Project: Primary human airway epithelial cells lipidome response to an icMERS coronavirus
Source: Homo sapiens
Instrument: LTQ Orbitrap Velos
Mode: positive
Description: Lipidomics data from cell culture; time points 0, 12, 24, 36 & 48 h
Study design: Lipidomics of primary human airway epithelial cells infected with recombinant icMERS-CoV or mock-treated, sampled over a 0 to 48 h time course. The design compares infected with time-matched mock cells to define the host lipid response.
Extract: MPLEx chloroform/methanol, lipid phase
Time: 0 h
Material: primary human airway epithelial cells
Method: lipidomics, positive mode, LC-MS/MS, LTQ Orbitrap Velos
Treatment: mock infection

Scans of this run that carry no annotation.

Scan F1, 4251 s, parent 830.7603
184.0091 : 301
266.2621 : 77
547.4576 : 766
548.9247 : 79
549.5780 : 77
561.6652 : 200
562.5515 : 99
563.5516 : 63
564.6683 : 112
573.6454 : 389
574.7012 : 397
575.5604 : 135
576.6987 : 95
578.3433 : 75
645.7505 : 148
689.8779 : 124
770.8694 : 170
772.9778 : 73
784.9655 : 70
794.7498 : 93
812.9280 : 999
813.9126 : 425

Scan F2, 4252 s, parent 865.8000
527.5533 : 156
551.6058 : 98
552.5469 : 67
553.5857 : 102
563.5784 : 141
564.6089 : 561
565.5916 : 999
566.5708 : 796
577.6119 : 139
578.6140 : 341
579.5997 : 526
580.6150 : 434
590.6176 : 212
591.6298 : 427
592.5933 : 413
593.5820 : 118
594.6069 : 87
604.6669 : 96
605.6504 : 224
606.6110 : 189
847.8713 : 119
848.8644 : 544

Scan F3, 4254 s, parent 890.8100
576.6260 : 72
577.6830 : 84
589.6694 : 256
590.6274 : 885
591.6071 : 999
592.5774 : 59
593.6425 : 43
603.6469 : 137
604.6115 : 421
605.6071 : 538
617.6666 : 68
618.6224 : 47
619.6421 : 68
855.9425 : 47
873.9097 : 572

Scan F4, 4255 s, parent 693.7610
633.3327 : 49
674.8068 : 51
675.8884 : 334
676.8179 : 999

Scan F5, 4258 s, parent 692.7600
675.7054 : 999

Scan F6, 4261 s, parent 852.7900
550.6452 : 57
551.5945 : 224
552.6077 : 570
553.5918 : 590
577.6348 : 247
578.6066 : 814
579.5878 : 999
606.6153 : 42
607.6495 : 65
835.8285 : 171

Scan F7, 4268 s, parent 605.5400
135.1101 : 79
137.1560 : 46
149.1263 : 90
150.0874 : 54
151.1258 : 48
165.1633 : 62
247.2581 : 277
248.2679 : 232
249.3070 : 59
265.2851 : 999
266.2876 : 970
267.2495 : 287
321.3497 : 259
322.3275 : 290
339.4009 : 100
340.3919 : 135
341.3703 : 76
530.6948 : 249
531.6070 : 188
549.6439 : 52
586.7242 : 122
587.7375 : 78

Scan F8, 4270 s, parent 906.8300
603.6522 : 70
604.6456 : 289
605.6460 : 727
606.6379 : 999
607.6183 : 577
625.5967 : 277
889.9042 : 392

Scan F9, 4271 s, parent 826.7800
524.5950 : 103
525.5992 : 100
551.6565 : 255
552.6295 : 836
553.6049 : 999
580.6544 : 80
581.6602 : 109

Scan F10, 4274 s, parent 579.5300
135.1518 : 79
137.1228 : 69
239.2971 : 351
240.2844 : 299
247.2896 : 131
248.3098 : 162
265.3248 : 642
266.3241 : 697
267.3005 : 109
313.3654 : 143
314.3711 : 150
321.3743 : 177
322.3814 : 204
504.6173 : 184
562.7786 : 999

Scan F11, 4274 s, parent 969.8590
603.6055 : 171
644.7678 : 66
646.4197 : 124
669.6396 : 99
687.7356 : 64
688.7389 : 61
851.8263 : 73
934.1680 : 100
951.1454 : 179
952.0425 : 999
952.9371 : 583

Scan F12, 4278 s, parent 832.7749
136.9663 : 48
184.0737 : 999
185.0773 : 114
193.9044 : 42
222.2326 : 46
264.2698 : 302
267.2689 : 73
268.2806 : 43
282.2790 : 181
300.2943 : 69
323.0755 : 44
324.2896 : 47
390.4477 : 44
446.8427 : 43
524.8076 : 48
546.5119 : 47
564.5373 : 232
603.4971 : 75
641.5344 : 50

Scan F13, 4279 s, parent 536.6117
149.0453 : 7
281.0518 : 7
299.0627 : 12
415.0384 : 6
417.8579 : 5
536.6139 : 999

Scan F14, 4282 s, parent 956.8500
603.6671 : 66
604.6589 : 125
605.6509 : 112
629.6891 : 73
630.6685 : 156
631.6738 : 161
655.7175 : 84
656.7130 : 316
657.6807 : 368
921.9733 : 100
938.9264 : 127
939.9600 : 999

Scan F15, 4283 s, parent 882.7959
240.2639 : 60
597.6099 : 90
598.5839 : 112
599.5864 : 790
600.5536 : 396
601.6378 : 57
625.6024 : 999
626.6053 : 215
627.7349 : 50
628.6503 : 65
864.9045 : 57
865.8661 : 120

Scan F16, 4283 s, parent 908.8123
599.6135 : 153
600.6184 : 105
603.6633 : 64
604.6680 : 52
623.7611 : 110
624.6534 : 85
625.6489 : 999
626.6357 : 622
627.6260 : 108
628.7167 : 43
651.6464 : 141
652.6593 : 94

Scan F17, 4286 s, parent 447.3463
85.1078 : 157
99.1141 : 177
141.0788 : 627
289.1028 : 999
307.1770 : 230
429.4054 : 54

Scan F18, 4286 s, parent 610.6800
591.8660 : 999
592.8428 : 123

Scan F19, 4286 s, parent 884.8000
95.0851 : 42
109.1020 : 59
184.0736 : 999
264.2686 : 305
610.6683 : 72
741.2198 : 41

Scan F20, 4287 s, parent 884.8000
266.2674 : 76
561.6168 : 74
599.5843 : 45
600.6682 : 137
601.6176 : 999
602.6516 : 81
603.6781 : 111
613.7418 : 41
626.6080 : 137
627.5614 : 193
628.6530 : 51
866.9681 : 131
867.8950 : 394

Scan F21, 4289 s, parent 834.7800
355.1021 : 220
356.9915 : 207
521.4999 : 112
535.5400 : 999
537.5985 : 158
549.6069 : 711
550.6751 : 168
551.5508 : 239
561.6046 : 542
563.5298 : 870
566.7209 : 366
575.6503 : 281
576.6332 : 292
577.5762 : 851
578.5305 : 266
589.6437 : 505
635.5126 : 151
775.7576 : 225
776.9058 : 114
798.3153 : 114
816.8861 : 797
817.8340 : 912

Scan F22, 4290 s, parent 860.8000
267.3128 : 95
532.5670 : 385
537.8138 : 77
547.5443 : 66
549.6664 : 75
561.6113 : 592
563.6653 : 175
575.5961 : 730
576.5844 : 840
577.5602 : 999
578.6511 : 459
580.5560 : 68
589.6249 : 525
591.7001 : 67
601.6798 : 87
602.6508 : 383
603.5851 : 956
604.6178 : 972
800.8082 : 68
825.9365 : 131
842.9297 : 761
843.8978 : 985

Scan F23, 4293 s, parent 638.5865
92.8814 : 355
99.0962 : 337
157.9141 : 421
215.9573 : 345
228.9829 : 326
255.7973 : 364
301.3298 : 999
338.3784 : 751
356.3931 : 409
419.3547 : 409
459.3177 : 401
522.8627 : 422
530.8550 : 413

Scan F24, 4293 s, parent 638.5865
300.3437 : 143
301.3012 : 68
357.4217 : 118
358.4250 : 49
367.3819 : 127
368.4338 : 52
520.7095 : 101
532.6535 : 60
548.7078 : 127
557.7708 : 53
560.8401 : 65
562.7530 : 59
578.6821 : 159
579.5928 : 50
580.6372 : 89
582.3714 : 123
594.6257 : 54
603.5565 : 110
619.7792 : 141
620.6808 : 999
621.6257 : 286
629.8333 : 54

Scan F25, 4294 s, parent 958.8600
603.6977 : 66
605.6808 : 114
606.6849 : 137
607.7146 : 68
625.6155 : 401
631.6403 : 86
632.6860 : 88
633.6478 : 82
634.6929 : 53
649.6770 : 66
651.7371 : 275
653.6973 : 92
655.6504 : 87
656.6721 : 82
657.7010 : 194
658.6804 : 275
659.7052 : 210
675.6998 : 94
677.6091 : 958
923.9939 : 120
940.9683 : 193
941.9789 : 999

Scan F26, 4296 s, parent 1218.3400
608.6708 : 490
609.6747 : 999
610.6781 : 507

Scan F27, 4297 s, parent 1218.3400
608.8257 : 530
609.7861 : 999
610.7408 : 509

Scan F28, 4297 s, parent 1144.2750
463.5478 : 141
532.4453 : 187
536.7234 : 184
552.8486 : 184
560.4342 : 158
582.3472 : 244
593.0200 : 157
596.0662 : 144
599.5217 : 206
626.2180 : 166
751.7185 : 252
777.6591 : 234
891.9823 : 292
892.8181 : 626
1019.1914 : 141
1084.9979 : 209
1094.8171 : 229
1108.6321 : 181
1114.6401 : 154
1116.1132 : 140
1126.3071 : 999
1127.6628 : 403

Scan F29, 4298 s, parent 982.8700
629.6641 : 50
630.6392 : 111
631.6273 : 104
655.6572 : 63
656.6669 : 113
657.6667 : 136
682.6897 : 120
683.6611 : 138
948.0051 : 79
965.0314 : 158
965.9468 : 999

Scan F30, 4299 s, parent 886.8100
561.7396 : 50
563.6658 : 88
564.5876 : 61
575.6176 : 50
577.7299 : 67
580.6757 : 43
587.6116 : 217
589.7048 : 181
601.6139 : 342
602.5964 : 677
603.5923 : 999
604.6005 : 678
605.6240 : 98
615.6965 : 69
617.7118 : 53
627.7756 : 61
628.6635 : 244
629.6237 : 382
630.7050 : 178
851.9707 : 65
868.8008 : 428
869.8700 : 869

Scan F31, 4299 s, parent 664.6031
328.3566 : 90
338.3777 : 76
352.3939 : 159
356.3893 : 463
439.2043 : 78
440.2088 : 138
495.2660 : 429
496.2693 : 999
551.3260 : 156
552.3322 : 554
608.3948 : 161
632.6717 : 43
646.7244 : 78

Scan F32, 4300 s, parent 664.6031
369.4216 : 67
551.5186 : 47
552.4076 : 128
607.4865 : 123
608.4630 : 999
629.6511 : 50
646.7807 : 109
647.7425 : 113

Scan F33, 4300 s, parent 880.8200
551.6357 : 44
552.6274 : 146
553.6069 : 136
577.6567 : 226
578.6548 : 770
579.6283 : 999
580.6241 : 653
581.6098 : 662
605.6404 : 182
606.6533 : 705
607.6395 : 837
863.8954 : 244

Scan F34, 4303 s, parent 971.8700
605.7073 : 43
618.7051 : 51
619.6639 : 74
620.7371 : 51
632.7754 : 100
633.6492 : 111
643.7250 : 47
644.6740 : 78
645.8262 : 82
646.7423 : 64
657.7105 : 76
658.6378 : 77
669.5454 : 73
670.6923 : 47
671.7547 : 146
672.7009 : 128
673.7600 : 41
911.7531 : 51
936.9635 : 115
953.0944 : 139
954.0334 : 340
954.9430 : 999

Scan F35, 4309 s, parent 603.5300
135.0945 : 58
149.1068 : 49
247.2745 : 214
265.2679 : 999
321.2956 : 265
339.3389 : 257
529.6259 : 186
547.6149 : 53

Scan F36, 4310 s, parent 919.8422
536.7947 : 59
577.6613 : 95
579.6216 : 65
593.6973 : 160
601.5838 : 125
603.6639 : 83
604.7487 : 78
605.6820 : 594
606.7524 : 116
607.7032 : 64
619.6077 : 999
620.7399 : 201
621.6798 : 611
633.6970 : 65
637.6678 : 61
639.7711 : 59
647.7199 : 163
864.9720 : 112
885.9990 : 271
902.2664 : 70
903.0601 : 319
904.0165 : 532

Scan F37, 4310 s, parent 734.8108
184.0199 : 75
715.8566 : 48
717.0214 : 242
717.8260 : 999

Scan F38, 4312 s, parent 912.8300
266.2824 : 60
561.6556 : 56
589.7240 : 186
601.6050 : 48
603.6291 : 87
607.6683 : 41
613.5558 : 89
626.6964 : 130
627.6357 : 458
628.6401 : 839
629.6233 : 999
630.6434 : 221
641.7906 : 75
653.7532 : 48
654.6693 : 223
655.6193 : 274
656.7520 : 58
894.0293 : 63
894.9916 : 252
895.9414 : 921

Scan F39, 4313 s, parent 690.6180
184.0732 : 999
189.0797 : 514
266.0509 : 403
285.0809 : 436
334.3544 : 457
565.3311 : 577
575.4500 : 485
611.7897 : 438

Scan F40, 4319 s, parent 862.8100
534.7225 : 41
549.5823 : 79
561.6916 : 68
563.6193 : 999
565.6017 : 56
575.6757 : 80
577.6080 : 629
578.6429 : 380
579.6856 : 256
580.7222 : 155
589.5824 : 402
591.6550 : 173
594.7722 : 87
603.6014 : 237
604.6415 : 246
605.6754 : 330
606.6862 : 139
799.9617 : 46
827.9091 : 40
844.8903 : 196
845.8356 : 280

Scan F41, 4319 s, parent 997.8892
515.4305 : 68
603.7379 : 177
615.5683 : 85
630.8010 : 141
645.6676 : 79
659.9128 : 175
668.7362 : 69
674.6539 : 74
678.7228 : 72
695.6069 : 66
696.8726 : 71
715.8470 : 71
746.5261 : 102
867.9583 : 66
937.8911 : 103
941.9154 : 72
952.3226 : 92
962.1285 : 121
963.1190 : 133
966.1229 : 71
980.1094 : 999
981.0480 : 472

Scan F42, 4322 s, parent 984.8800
604.6253 : 51
630.6478 : 48
631.6784 : 88
632.6832 : 121
633.6957 : 95
656.6745 : 130
657.6785 : 156
658.6907 : 107
659.6749 : 104
683.7653 : 77
684.7133 : 210
685.6905 : 236
949.9960 : 110
967.0526 : 177
967.9622 : 999

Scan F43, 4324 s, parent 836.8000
523.6550 : 146
535.6200 : 99
536.8813 : 76
537.5981 : 756
549.6606 : 161
551.6051 : 388
552.6445 : 69
563.5540 : 999
565.7676 : 226
577.6235 : 769
578.7214 : 101
579.7164 : 247
591.7311 : 252
763.0752 : 58
773.7007 : 64
776.8488 : 71
777.7742 : 370
778.7046 : 96
782.0048 : 95
802.0103 : 112
818.8240 : 440
819.9672 : 670

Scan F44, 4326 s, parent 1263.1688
369.4411 : 105
605.6362 : 90
658.4683 : 282
687.7769 : 87
700.6412 : 440
702.7343 : 269
711.0981 : 104
756.9430 : 119
784.8892 : 127
878.7072 : 134
953.0284 : 101
1089.6317 : 96
1138.3414 : 89
1191.2878 : 136
1201.0651 : 126
1202.5847 : 130
1218.4415 : 91
1232.9137 : 349
1237.2877 : 97
1245.3119 : 999
1246.3495 : 267
1252.4169 : 177

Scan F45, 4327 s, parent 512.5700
339.3822 : 84
340.3850 : 68
356.3893 : 215
357.3921 : 971
358.3954 : 999

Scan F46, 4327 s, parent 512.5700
357.4207 : 867
358.4113 : 999

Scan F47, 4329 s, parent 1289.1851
347.9857 : 258
431.2679 : 246
670.0791 : 237
680.6571 : 317
700.5629 : 832
701.8015 : 471
702.6167 : 999
712.7339 : 234
725.3313 : 217
728.7493 : 389
907.7006 : 654
963.8846 : 206
967.3038 : 241
1036.7480 : 296
1052.9829 : 257
1083.4520 : 221
1192.9369 : 232
1220.9517 : 256
1229.9955 : 267
1233.6343 : 368
1271.2001 : 369
1272.1777 : 456

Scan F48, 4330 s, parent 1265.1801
652.6625 : 274
678.6106 : 423
680.1857 : 442
681.0084 : 915
686.4649 : 390
701.6604 : 503
905.0360 : 256
981.4236 : 242
982.5221 : 569
985.8704 : 230
1106.7180 : 304
1134.2924 : 225
1147.3324 : 243
1175.7168 : 475
1177.4010 : 283
1189.4578 : 247
1190.2448 : 318
1217.2255 : 253
1229.6587 : 484
1232.0989 : 226
1247.2218 : 999
1248.7211 : 498

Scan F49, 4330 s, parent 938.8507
266.2841 : 67
615.6384 : 45
653.7308 : 45
655.6556 : 999
680.7623 : 46
681.6740 : 91
921.9611 : 346

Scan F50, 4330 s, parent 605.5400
135.0746 : 68
149.0866 : 73
151.1404 : 75
163.1907 : 52
247.2976 : 230
248.2730 : 117
249.2749 : 56
265.2808 : 999
266.2611 : 584
267.2851 : 322
293.3265 : 85
321.2959 : 263
322.3195 : 198
323.3984 : 94
341.3547 : 171
530.6397 : 130
531.6157 : 254
548.7609 : 81
549.6740 : 54
586.6810 : 69
587.6879 : 194
588.7440 : 79

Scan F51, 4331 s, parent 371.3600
136.1650 : 419
148.1259 : 359
149.1634 : 337
162.1814 : 664
190.1427 : 410
204.2271 : 417
205.1893 : 350
216.1812 : 454
217.2178 : 358
230.2668 : 367
231.2724 : 312
234.2727 : 508
235.2603 : 595
244.2386 : 999
245.2455 : 959
258.3126 : 414
259.2323 : 819
260.2168 : 562
261.2510 : 728
275.2797 : 556
288.3067 : 555
289.2937 : 986

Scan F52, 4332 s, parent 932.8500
577.6246 : 284
580.6290 : 49
581.6546 : 54
603.6793 : 55
604.6567 : 121
605.6740 : 859
606.6771 : 179
607.6580 : 226
608.6815 : 145
609.6860 : 140
629.6767 : 105
630.6669 : 312
631.6730 : 953
632.6711 : 360
633.6908 : 999
634.6353 : 43
635.6771 : 47
658.7432 : 54
659.7312 : 334
897.9224 : 91
915.2045 : 71
915.9856 : 720

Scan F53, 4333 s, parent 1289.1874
284.1038 : 167
534.4795 : 231
632.7045 : 239
662.7643 : 228
680.9603 : 439
686.6367 : 665
688.5696 : 182
702.7244 : 427
729.1697 : 172
759.8364 : 239
905.4674 : 304
1026.9534 : 253
1090.6211 : 392
1094.3357 : 235
1103.3293 : 210
1113.9034 : 212
1164.2500 : 279
1189.2662 : 225
1238.1686 : 225
1255.6575 : 293
1259.3374 : 204
1273.4562 : 999

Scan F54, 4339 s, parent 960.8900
603.6014 : 171
604.6404 : 491
605.6311 : 415
631.6470 : 154
632.6809 : 544
633.6757 : 498
634.6958 : 42
658.6770 : 63
659.7161 : 339
660.6891 : 926
661.6702 : 999
662.4500 : 41
925.9556 : 60
942.9298 : 100
943.9728 : 697

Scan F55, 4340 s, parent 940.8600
266.2755 : 42
589.6146 : 79
617.6735 : 44
629.7034 : 43
641.6787 : 77
655.6576 : 327
656.6525 : 822
657.6572 : 999
658.7041 : 44
682.7324 : 92
683.7910 : 130
922.0079 : 49
922.9714 : 155
923.9497 : 594

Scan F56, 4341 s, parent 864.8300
537.6333 : 47
538.6197 : 48
551.7056 : 184
563.5643 : 416
564.5944 : 374
565.5725 : 999
566.6246 : 47
577.5897 : 732
578.6534 : 85
579.7444 : 229
590.6836 : 213
591.7142 : 948
593.6477 : 99
605.6561 : 214
607.7317 : 43
799.9395 : 44
830.0426 : 60
846.6890 : 294
847.8616 : 676

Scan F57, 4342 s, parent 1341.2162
646.7813 : 326
700.6499 : 561
735.0397 : 649
738.7421 : 444
740.0259 : 799
742.4469 : 696
743.8707 : 352
750.7185 : 562
754.6913 : 380
756.1851 : 343
762.9453 : 409
780.9471 : 406
782.4565 : 385
784.8315 : 470
1050.5569 : 425
1059.0367 : 376
1088.3209 : 424
1110.0663 : 323
1279.2804 : 458
1284.1812 : 418
1285.8125 : 452
1323.7244 : 999

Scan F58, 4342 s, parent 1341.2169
324.3568 : 408
448.1525 : 251
484.1577 : 376
605.6877 : 261
700.6093 : 633
709.9429 : 251
723.6184 : 247
736.8441 : 260
737.8989 : 477
739.0856 : 999
742.7315 : 678
764.6324 : 350
785.3040 : 460
833.7157 : 281
864.0234 : 257
954.5664 : 233
1070.3076 : 326
1100.8884 : 354
1282.2483 : 301
1306.1688 : 319
1322.5255 : 533
1323.8048 : 436

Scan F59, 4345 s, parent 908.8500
579.6533 : 72
580.6578 : 97
581.6405 : 83
605.6827 : 234
606.6707 : 827
607.6353 : 999
608.6343 : 269
609.6333 : 297
634.6742 : 109
635.6796 : 139
891.9264 : 136

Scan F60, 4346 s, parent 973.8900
603.8461 : 97
604.6774 : 124
620.7913 : 73
631.7456 : 68
632.7418 : 68
645.7556 : 68
646.8022 : 115
647.7061 : 79
648.7242 : 79
658.7194 : 63
659.7748 : 92
660.8027 : 105
671.6122 : 117
672.8126 : 101
673.6407 : 163
674.7649 : 265
675.8715 : 58
689.6970 : 69
939.0255 : 123
955.1309 : 100
956.0967 : 546
957.0284 : 999
